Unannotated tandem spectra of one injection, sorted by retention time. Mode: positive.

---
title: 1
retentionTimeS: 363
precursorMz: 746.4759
x: [89.029, 133.061, 166.067, 168.083, 177.092, 336.917, 337.869, 476.846, 602.021, 743.467, 743.984, 746.475]
relInt: [0.03, 0.03, 0.02, 0.05, 0.02, 0.03, 0.02, 0.04, 0.02, 0.03, 0.02, 1.00]

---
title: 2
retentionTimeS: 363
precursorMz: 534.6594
x: [133.063, 166.067, 188.079, 194.917, 236.075, 262.908, 531.353, 532.659, 532.990, 534.659]
relInt: [0.06, 0.04, 0.05, 0.04, 0.04, 0.10, 0.03, 0.04, 0.08, 1.00]

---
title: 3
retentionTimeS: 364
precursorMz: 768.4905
x: [90.950, 150.068, 158.940, 166.068, 177.092, 294.864, 596.018, 683.890, 747.950, 765.492, 765.996, 766.505, 768.491]
relInt: [0.03, 0.04, 0.03, 0.06, 0.04, 0.03, 0.03, 0.03, 0.03, 0.06, 0.05, 0.04, 1.00]

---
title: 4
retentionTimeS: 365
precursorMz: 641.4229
x: [109.076, 121.075, 133.076, 135.056, 135.092, 149.079, 151.052, 157.078, 163.091, 165.070, 169.079, 171.097, 187.096, 209.114, 213.107, 215.123, 221.132, 223.136, 235.128, 313.196, 467.284, 485.294, 549.353, 550.358, 621.393, 622.394, 639.403, 641.417]
relInt: [0.06, 0.06, 0.06, 0.05, 0.05, 0.05, 0.09, 0.09, 0.05, 0.08, 0.07, 0.08, 0.06, 0.05, 0.05, 0.06, 0.10, 0.06, 0.06, 0.05, 0.05, 0.12, 0.16, 0.06, 0.10, 0.09, 1.00, 0.25]

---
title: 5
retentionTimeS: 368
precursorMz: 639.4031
x: [121.077, 147.058, 149.076, 151.052, 157.079, 159.096, 165.067, 169.081, 183.097, 185.110, 197.110, 199.128, 203.125, 207.120, 209.139, 213.118, 215.127, 221.137, 225.145, 237.133, 251.162, 277.182, 485.302, 547.340, 549.353, 550.361, 621.400, 639.404]
relInt: [0.06, 0.06, 0.05, 0.09, 0.10, 0.07, 0.09, 0.06, 0.06, 0.08, 0.06, 0.05, 0.06, 0.07, 0.04, 0.07, 0.05, 0.15, 0.08, 0.05, 0.07, 0.06, 0.09, 0.07, 0.19, 0.09, 0.07, 1.00]

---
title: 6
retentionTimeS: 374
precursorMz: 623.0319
x: [125.967, 269.924, 289.933, 291.927, 331.943, 351.951, 353.951, 373.954, 393.962, 395.960, 413.970, 415.964, 455.983, 457.980, 475.991, 477.985, 540.004, 541.007, 558.016, 559.018, 623.032]
relInt: [0.05, 0.05, 0.06, 0.04, 0.11, 0.07, 0.04, 0.04, 0.24, 0.04, 0.13, 0.13, 0.19, 0.05, 0.21, 0.35, 0.92, 0.11, 0.30, 0.04, 1.00]

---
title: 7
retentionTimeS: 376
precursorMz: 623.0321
x: [269.923, 289.932, 291.927, 331.943, 333.942, 351.952, 393.964, 395.962, 413.969, 415.966, 455.982, 457.979, 475.990, 477.986, 478.983, 540.004, 541.007, 558.016, 623.032]
relInt: [0.04, 0.05, 0.04, 0.10, 0.04, 0.07, 0.20, 0.04, 0.11, 0.11, 0.16, 0.05, 0.19, 0.32, 0.04, 0.85, 0.10, 0.28, 1.00]

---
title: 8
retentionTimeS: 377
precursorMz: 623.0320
x: [269.923, 289.930, 331.943, 351.952, 353.947, 393.964, 395.962, 413.970, 415.967, 455.983, 457.978, 475.989, 477.985, 478.985, 540.004, 541.006, 558.015, 623.032]
relInt: [0.04, 0.06, 0.10, 0.07, 0.04, 0.19, 0.04, 0.10, 0.12, 0.15, 0.06, 0.18, 0.32, 0.04, 0.81, 0.09, 0.27, 1.00]

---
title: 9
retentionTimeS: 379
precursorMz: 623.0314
x: [125.967, 289.931, 290.915, 331.945, 351.951, 353.947, 373.956, 393.963, 395.958, 413.970, 415.967, 455.982, 457.978, 475.989, 477.984, 478.984, 540.004, 541.005, 558.015, 623.032]
relInt: [0.04, 0.05, 0.04, 0.08, 0.08, 0.04, 0.04, 0.21, 0.04, 0.13, 0.12, 0.17, 0.05, 0.18, 0.32, 0.04, 0.90, 0.09, 0.29, 1.00]

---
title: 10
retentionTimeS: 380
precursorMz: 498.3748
x: [105.043, 119.060, 132.076, 158.946, 230.138, 244.157, 245.070, 258.171, 259.172, 335.142, 372.243, 495.332, 496.410, 498.377]
relInt: [0.15, 0.06, 0.04, 0.04, 0.16, 0.13, 0.04, 0.98, 0.19, 0.04, 0.04, 0.05, 0.04, 1.00]

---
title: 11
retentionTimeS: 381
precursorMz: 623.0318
x: [125.966, 269.924, 289.931, 291.926, 331.944, 351.951, 353.948, 373.956, 393.964, 413.969, 415.966, 455.983, 457.979, 475.989, 477.986, 540.004, 541.007, 558.015, 559.022, 623.032]
relInt: [0.04, 0.04, 0.06, 0.04, 0.09, 0.08, 0.04, 0.04, 0.19, 0.13, 0.12, 0.17, 0.05, 0.17, 0.34, 0.87, 0.10, 0.31, 0.04, 1.00]

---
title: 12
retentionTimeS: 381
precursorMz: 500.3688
x: [105.043, 258.171, 259.174, 260.178, 372.245, 373.247, 498.372, 500.375]
relInt: [0.10, 1.00, 0.18, 0.03, 0.09, 0.02, 0.08, 0.02]

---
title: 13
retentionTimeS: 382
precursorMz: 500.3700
x: [90.948, 105.042, 158.942, 202.110, 258.171, 259.175, 354.235, 355.234, 372.245, 373.249, 374.252, 400.281, 401.285, 498.375, 500.374]
relInt: [0.02, 0.22, 0.04, 0.02, 0.63, 0.13, 0.07, 0.02, 1.00, 0.24, 0.04, 0.05, 0.02, 0.09, 0.02]

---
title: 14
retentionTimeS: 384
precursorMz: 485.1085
x: [225.045, 262.912, 485.109]
relInt: [0.02, 0.02, 1.00]

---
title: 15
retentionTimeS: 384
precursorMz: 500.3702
x: [90.946, 105.043, 158.941, 226.936, 258.168, 354.236, 372.246, 373.247, 374.255, 415.177, 497.356, 498.383, 500.373]
relInt: [0.02, 0.13, 0.03, 0.03, 0.06, 0.08, 1.00, 0.25, 0.04, 0.02, 0.02, 0.08, 0.05]

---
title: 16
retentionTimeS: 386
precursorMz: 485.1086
x: [90.950, 220.917, 225.040, 226.934, 283.035, 299.053, 485.108]
relInt: [0.01, 0.01, 0.01, 0.01, 0.01, 0.01, 1.00]

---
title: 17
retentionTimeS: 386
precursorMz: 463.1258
x: [73.016, 149.022, 167.034, 207.015, 208.014, 208.995, 223.047, 224.048, 225.027, 226.028, 227.024, 228.028, 265.009, 266.987, 281.038, 282.037, 283.022, 284.998, 285.995, 286.992, 297.069, 299.050, 300.050, 301.046, 355.060, 356.062, 357.061, 359.023]
relInt: [0.03, 0.07, 0.05, 0.21, 0.04, 0.04, 0.64, 0.14, 0.89, 0.22, 0.10, 0.03, 0.05, 0.11, 0.39, 0.11, 0.12, 0.16, 0.04, 0.03, 0.06, 1.00, 0.29, 0.14, 0.11, 0.04, 0.03, 0.03]

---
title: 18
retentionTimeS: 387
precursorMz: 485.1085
x: [229.017, 485.107]
relInt: [0.03, 1.00]

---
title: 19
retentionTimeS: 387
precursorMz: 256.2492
x: [88.047, 102.063, 116.082, 144.115, 158.910, 212.218, 256.249]
relInt: [0.17, 0.07, 0.05, 0.05, 0.07, 0.13, 1.00]

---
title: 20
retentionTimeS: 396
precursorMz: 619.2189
x: [125.967, 204.956, 269.924, 287.935, 289.931, 290.912, 291.926, 311.938, 329.949, 331.943, 333.936, 351.952, 353.946, 373.954, 393.964, 395.962, 413.969, 415.966, 455.983, 457.980, 475.989, 477.986, 478.980, 540.004, 541.004, 558.016, 559.022, 619.219]
relInt: [0.03, 0.03, 0.03, 0.04, 0.06, 0.02, 0.04, 0.03, 0.03, 0.10, 0.03, 0.07, 0.04, 0.04, 0.19, 0.03, 0.13, 0.13, 0.20, 0.06, 0.18, 0.38, 0.04, 1.00, 0.09, 0.28, 0.03, 0.04]

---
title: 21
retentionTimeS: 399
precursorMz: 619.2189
x: [289.932, 331.944, 351.949, 393.964, 413.969, 415.966, 455.983, 471.216, 472.221, 473.225, 474.235, 475.989, 477.986, 487.209, 488.215, 489.221, 497.194, 498.200, 499.207, 515.203, 532.208, 533.212, 534.221, 540.004, 541.009, 558.015, 559.196, 619.218]
relInt: [0.07, 0.11, 0.07, 0.24, 0.14, 0.11, 0.20, 0.10, 0.55, 0.21, 0.12, 0.22, 0.40, 0.10, 0.17, 0.06, 0.12, 0.20, 0.11, 0.09, 0.63, 0.23, 0.13, 1.00, 0.06, 0.35, 0.11, 0.52]

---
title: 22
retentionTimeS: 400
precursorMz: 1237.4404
x: [472.222, 532.210, 619.219, 620.222, 621.233, 622.239, 623.241]
relInt: [0.02, 0.05, 1.00, 0.38, 0.55, 0.17, 0.04]

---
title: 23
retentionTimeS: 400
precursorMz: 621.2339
x: [393.962, 455.983, 471.212, 472.221, 473.225, 474.237, 475.241, 475.988, 477.985, 487.208, 488.215, 489.223, 490.232, 497.194, 498.201, 499.209, 500.216, 501.221, 517.219, 532.208, 533.212, 534.223, 535.227, 540.004, 558.016, 561.211, 619.219, 621.233]
relInt: [0.19, 0.17, 0.15, 0.75, 0.42, 1.00, 0.35, 0.19, 0.35, 0.15, 0.20, 0.18, 0.22, 0.18, 0.25, 0.29, 0.29, 0.15, 0.14, 0.66, 0.25, 0.98, 0.39, 0.93, 0.30, 0.16, 0.60, 0.98]

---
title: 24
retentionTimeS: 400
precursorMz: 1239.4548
x: [474.238, 532.208, 534.223, 619.219, 620.222, 621.234, 622.237, 623.240]
relInt: [0.03, 0.03, 0.04, 0.64, 0.23, 1.00, 0.37, 0.08]

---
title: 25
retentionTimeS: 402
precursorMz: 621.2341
x: [331.944, 351.950, 393.963, 413.971, 415.967, 455.983, 472.221, 473.227, 474.236, 475.239, 475.989, 477.985, 489.224, 490.231, 498.203, 499.208, 500.215, 501.222, 532.207, 533.211, 534.223, 535.226, 540.004, 541.010, 558.015, 561.210, 619.218, 621.235]
relInt: [0.11, 0.09, 0.22, 0.12, 0.13, 0.18, 0.25, 0.16, 0.50, 0.17, 0.19, 0.35, 0.10, 0.11, 0.08, 0.16, 0.16, 0.08, 0.24, 0.10, 0.54, 0.21, 1.00, 0.10, 0.29, 0.07, 0.21, 0.49]

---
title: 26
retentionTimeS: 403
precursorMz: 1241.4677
x: [226.939, 474.235, 517.204, 518.227, 532.211, 533.222, 534.224, 577.248, 619.216, 620.224, 621.234, 622.238, 623.236, 624.247]
relInt: [0.02, 0.04, 0.02, 0.02, 0.05, 0.04, 0.06, 0.02, 0.71, 0.46, 1.00, 0.41, 0.09, 0.03]

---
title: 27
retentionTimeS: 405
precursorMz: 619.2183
x: [289.931, 290.916, 311.935, 329.949, 331.943, 333.939, 351.951, 353.947, 373.955, 393.964, 413.971, 415.966, 455.983, 457.979, 472.221, 473.227, 474.236, 475.989, 477.984, 478.983, 498.205, 532.207, 533.212, 534.223, 540.005, 541.008, 558.015, 619.218]
relInt: [0.08, 0.04, 0.04, 0.04, 0.09, 0.05, 0.09, 0.05, 0.05, 0.21, 0.15, 0.16, 0.20, 0.08, 0.09, 0.07, 0.09, 0.22, 0.38, 0.04, 0.04, 0.13, 0.06, 0.09, 1.00, 0.07, 0.36, 0.10]

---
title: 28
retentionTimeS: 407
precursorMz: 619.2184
x: [287.934, 289.931, 291.926, 329.948, 331.945, 351.950, 352.934, 353.947, 371.961, 391.966, 393.963, 413.969, 415.963, 455.984, 457.980, 472.222, 473.223, 474.236, 475.990, 477.987, 478.984, 532.211, 533.208, 534.225, 540.003, 541.006, 558.015, 619.219]
relInt: [0.04, 0.06, 0.04, 0.04, 0.09, 0.06, 0.03, 0.03, 0.03, 0.03, 0.18, 0.10, 0.14, 0.19, 0.06, 0.06, 0.03, 0.06, 0.16, 0.38, 0.04, 0.08, 0.04, 0.07, 1.00, 0.08, 0.34, 0.05]

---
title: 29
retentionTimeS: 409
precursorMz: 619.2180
x: [125.966, 269.921, 287.935, 289.930, 290.915, 309.941, 331.945, 333.939, 351.951, 373.954, 391.967, 393.963, 395.960, 413.972, 415.965, 455.982, 457.980, 472.221, 474.240, 475.989, 477.986, 478.982, 532.209, 534.226, 540.004, 541.007, 558.015, 619.224]
relInt: [0.04, 0.04, 0.03, 0.06, 0.04, 0.03, 0.09, 0.04, 0.08, 0.03, 0.03, 0.19, 0.04, 0.13, 0.12, 0.17, 0.07, 0.04, 0.03, 0.20, 0.37, 0.04, 0.04, 0.05, 1.00, 0.08, 0.32, 0.04]

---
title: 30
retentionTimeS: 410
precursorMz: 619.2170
x: [269.924, 287.937, 289.933, 290.917, 291.925, 309.944, 311.937, 329.948, 331.944, 351.953, 353.946, 393.963, 395.959, 413.970, 415.967, 455.981, 457.978, 472.223, 474.238, 475.989, 477.986, 478.983, 532.208, 540.003, 541.008, 558.016, 559.018, 602.026]
relInt: [0.03, 0.04, 0.04, 0.04, 0.03, 0.03, 0.03, 0.04, 0.12, 0.07, 0.04, 0.20, 0.03, 0.16, 0.12, 0.19, 0.05, 0.03, 0.03, 0.22, 0.37, 0.05, 0.04, 1.00, 0.10, 0.38, 0.03, 0.03]

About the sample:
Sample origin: Cyanobacteria
Mass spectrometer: maXis
This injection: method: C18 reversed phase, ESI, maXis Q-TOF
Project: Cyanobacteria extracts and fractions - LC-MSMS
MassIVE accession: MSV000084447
